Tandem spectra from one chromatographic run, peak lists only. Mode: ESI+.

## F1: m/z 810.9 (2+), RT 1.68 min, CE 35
736.6 [1000]  680.1 [558]  1164.5 [184]  666.1 [147]  737.4 [131]  722.6 [129]  787.9 [127]  1165.6 [113]  793.2 [106]  788.5 [97]  1065.5 [88]  1221.5 [76]  727.7 [53]  1222.6 [50]  794.0 [48]  1066.5 [45]  680.9 [38]  994.5 [37]  801.8 [34]  723.4 [31]  308.3 [30]  667.0 [22]  728.5 [21]  439.2 [21]  671.2 [21]  995.6 [20]  1166.5 [19]  538.3 [18]

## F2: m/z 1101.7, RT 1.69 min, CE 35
665.3 [1000]  1083.6 [387]  647.4 [303]  1043.5 [182]  485.3 [178]  891.4 [80]  607.3 [75]  892.5 [74]  970.5 [65]  339.3 [64]  391.3 [51]  486.3 [46]  834.5 [46]  514.4 [36]  745.5 [34]  875.0 [34]  536.3 [32]  504.4 [32]  637.3 [29]  619.3 [28]  632.5 [27]  988.4 [26]  598.4 [26]  1073.6 [25]  833.6 [24]  730.3 [22]  744.9 [22]  327.0 [16]

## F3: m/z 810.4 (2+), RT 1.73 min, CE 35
736.6 [1000]  679.8 [298]  680.5 [254]  1164.5 [174]  666.1 [118]  787.9 [111]  788.5 [107]  1165.6 [95]  737.5 [87]  793.3 [86]  1065.5 [82]  722.4 [80]  1221.6 [71]  723.0 [71]  801.7 [47]  994.4 [46]  727.7 [42]  1066.5 [36]  794.1 [30]  1222.6 [29]  308.2 [23]  538.2 [20]  456.3 [20]  995.4 [19]  439.3 [18]  666.9 [16]  1166.6 [15]  1358.6 [14]

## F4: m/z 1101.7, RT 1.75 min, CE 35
665.3 [1000]  1083.6 [304]  1043.4 [295]  485.3 [251]  647.3 [249]  486.3 [104]  607.3 [98]  339.1 [80]  632.3 [60]  891.5 [59]  988.6 [59]  514.3 [54]  970.3 [53]  372.3 [39]  504.3 [38]  745.5 [36]  619.3 [33]  357.3 [31]  892.5 [31]  391.2 [29]  875.6 [24]  598.5 [22]  874.6 [20]  816.6 [18]  536.2 [18]  1073.5 [17]  380.3 [17]  730.4 [15]

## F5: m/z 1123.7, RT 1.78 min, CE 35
1065.6 [1000]  1105.6 [237]  994.6 [69]  1037.6 [39]  1095.6 [37]  1066.7 [33]  863.4 [25]  898.6 [17]  1061.7 [15]  948.6 [12]

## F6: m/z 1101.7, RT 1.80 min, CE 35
665.3 [1000]  1083.5 [281]  647.4 [252]  1043.5 [186]  485.3 [175]  607.4 [100]  486.4 [73]  891.3 [71]  504.4 [53]  970.4 [48]  988.6 [46]  339.2 [37]  391.4 [32]  892.4 [31]  632.2 [31]  859.4 [27]  745.3 [23]  311.2 [23]  1073.7 [21]  514.2 [19]  834.2 [18]  372.1 [17]  1060.2 [16]  598.3 [15]  857.6 [15]  619.4 [13]  367.2 [12]  785.2 [11]

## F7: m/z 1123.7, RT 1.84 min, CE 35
1065.6 [1000]  1105.7 [247]  994.6 [75]  1037.6 [46]  1066.6 [37]  1095.6 [33]  863.4 [27]  898.6 [16]  1061.8 [14]  948.6 [14]  1106.7 [10]

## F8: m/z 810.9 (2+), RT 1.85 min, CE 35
736.6 [1000]  680.1 [549]  1164.5 [204]  722.7 [144]  666.1 [142]  787.9 [127]  1165.5 [120]  737.5 [111]  788.5 [101]  1065.5 [80]  793.2 [75]  1221.5 [73]  801.7 [56]  727.7 [49]  681.0 [47]  994.4 [47]  1222.6 [44]  1066.5 [43]  794.0 [41]  308.3 [36]  456.3 [20]  421.3 [19]  1166.5 [18]  728.4 [18]  439.3 [17]  671.2 [16]  555.4 [15]  1358.7 [14]

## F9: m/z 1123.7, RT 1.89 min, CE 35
1065.6 [1000]  1105.7 [243]  994.6 [73]  1037.6 [38]  1095.7 [34]  1066.6 [29]  863.5 [21]  1061.7 [18]  898.5 [16]  948.6 [12]

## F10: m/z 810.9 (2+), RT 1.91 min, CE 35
736.6 [1000]  680.1 [594]  788.1 [190]  1164.4 [180]  722.6 [130]  1165.4 [99]  737.5 [98]  793.1 [96]  665.9 [88]  1221.5 [75]  1065.5 [74]  666.5 [70]  727.7 [62]  681.0 [49]  1066.5 [43]  994.5 [41]  1222.6 [39]  794.0 [35]  1166.6 [30]  308.2 [24]  789.0 [23]  671.3 [23]  723.5 [20]  995.4 [20]  439.2 [19]  801.3 [18]  538.4 [17]  456.2 [16]

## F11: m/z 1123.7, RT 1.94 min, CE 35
1065.6 [1000]  1105.6 [233]  994.6 [76]  1095.7 [38]  1037.6 [37]  1066.6 [35]  863.5 [22]  898.5 [17]  1061.7 [14]  948.6 [14]  1106.6 [10]

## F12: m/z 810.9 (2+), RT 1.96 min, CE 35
736.4 [1000]  680.1 [852]  737.0 [794]  1164.5 [285]  788.1 [269]  666.1 [240]  722.6 [199]  1165.6 [161]  1221.6 [145]  1065.4 [114]  793.6 [111]  1222.6 [82]  727.7 [77]  801.6 [74]  1066.5 [72]  994.4 [71]  792.9 [68]  681.0 [64]  308.3 [40]  1166.6 [36]  995.5 [32]  538.3 [30]  456.2 [28]  728.4 [26]  439.2 [26]  667.0 [25]  671.2 [24]  626.3 [24]

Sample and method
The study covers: Glycyrrhiza glabra, Glycyrrhiza pallidiflora, Glycyrrhiza uralensis
Instrument: LTQ-FT (Thermo Fisher Scientific)
Sample: tissue: leaf; isolate: KDRI2022_SE34_GG0001; organism: Glycyrrhiza glabra
Project: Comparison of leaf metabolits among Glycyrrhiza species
